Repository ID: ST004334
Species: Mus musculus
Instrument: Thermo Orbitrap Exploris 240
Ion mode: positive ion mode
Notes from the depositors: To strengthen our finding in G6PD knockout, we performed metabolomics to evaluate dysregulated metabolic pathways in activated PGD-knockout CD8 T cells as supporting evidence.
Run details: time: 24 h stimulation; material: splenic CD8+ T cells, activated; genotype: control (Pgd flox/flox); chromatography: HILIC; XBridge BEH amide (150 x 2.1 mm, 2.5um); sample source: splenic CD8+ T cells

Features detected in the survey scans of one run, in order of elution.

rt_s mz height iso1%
624 578.097 4.5e4 -
625 139.123 7.3e5 5
625 444.126 1.3e5 17
626 201.984 2.0e5 -
626 420.015 1.6e5 -
626 795.059 1.3e5 25
626 545.030 1.2e5 15
626 162.008 9.1e4 -
626 295.000 7.8e4 -
626 670.045 5.6e4 -
626 659.054 5.5e4 42
626 123.964 5.1e4 -
626 141.138 4.2e4 -
626 607.537 4.1e4 56
626 186.008 4.0e4 -
627 144.982 7.2e5 3
627 121.966 1.2e5 -
627 126.018 1.1e5 -
627 596.546 8.0e4 45
627 163.978 6.2e4 -
627 211.069 6.0e4 -
627 534.039 5.6e4 44
627 460.540 4.5e4 -
627 410.120 4.1e4 -
627 471.531 3.8e4 28
627 721.561 3.8e4 53
628 141.066 7.3e5 5
628 523.048 4.4e5 -
628 138.055 1.0e5 -
628 201.073 5.2e4 -
628 586.056 4.9e4 33
629 197.053 5.2e5 -
629 585.555 1.5e5 -
629 189.087 1.1e5 -
629 294.155 8.5e4 -
629 213.027 8.4e4 -
629 123.055 7.8e4 -
629 227.658 6.8e4 -
629 375.065 5.4e4 -
629 199.024 4.9e4 -
